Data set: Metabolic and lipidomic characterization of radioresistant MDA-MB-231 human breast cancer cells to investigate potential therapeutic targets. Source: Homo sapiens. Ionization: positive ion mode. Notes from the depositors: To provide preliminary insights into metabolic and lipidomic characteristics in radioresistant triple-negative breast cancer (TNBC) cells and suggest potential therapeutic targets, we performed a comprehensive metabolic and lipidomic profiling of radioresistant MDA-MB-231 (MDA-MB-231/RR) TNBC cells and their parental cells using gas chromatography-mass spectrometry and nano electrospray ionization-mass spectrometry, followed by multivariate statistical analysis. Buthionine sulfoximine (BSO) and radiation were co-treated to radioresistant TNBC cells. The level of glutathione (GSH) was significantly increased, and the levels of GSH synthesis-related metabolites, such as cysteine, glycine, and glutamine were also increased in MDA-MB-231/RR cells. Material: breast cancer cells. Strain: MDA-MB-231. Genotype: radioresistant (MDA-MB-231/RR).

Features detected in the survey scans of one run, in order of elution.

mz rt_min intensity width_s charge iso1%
718.5 0.54 2.2e4 8 - -
694.3 0.54 1.9e4 2 - -
809.7 0.54 1.9e4 1 - -
840.0 0.54 1.9e4 3 - -
640.9 0.54 2.7e4 5 - -
766.3 0.54 2.6e4 2 - -
896.8 0.54 2.2e4 1 - -
597.1 0.54 1.9e4 3 - -
594.6 0.54 3.2e4 6 - -
1010.0 0.54 2.8e4 2 - -
768.4 0.54 2.7e4 5 - -
799.1 0.54 2.4e4 8 - -
614.6 0.54 1.9e4 1 - -
744.5 0.54 1.9e4 2 - -
1036.0 0.54 3.3e4 3 - -
817.9 0.54 3.0e4 2 - -
799.5 0.54 2.8e4 1 - -
629.3 0.54 2.2e4 3 - -
775.5 0.54 1.9e4 2 - -
626.8 0.55 2.6e4 1 - -
508.6 0.55 2.6e4 4 - -
985.6 0.55 2.3e4 9 - -
671.1 0.55 2.1e4 2 - -
719.9 0.55 2.0e4 2 - -
615.0 0.55 3.2e4 6 1 54
762.5 0.55 3.1e4 4 - -
808.6 0.55 2.9e4 6 - -
1041.0 0.55 2.2e4 3 - -
836.0 0.55 2.2e4 6 1 80
596.0 0.55 2.1e4 9 - -
832.5 0.55 2.3e4 11 - -
633.1 0.55 2.3e4 13 - -
814.4 0.55 2.3e4 5 - -
772.7 0.55 2.2e4 7 1 59
830.6 0.55 2.0e4 9 - -
778.5 0.55 2.0e4 1 - -
707.6 0.55 1.9e4 9 1 72
840.3 0.55 1.9e4 5 - -
824.5 0.55 3.3e4 7 - -
832.0 0.55 3.1e4 1 - -
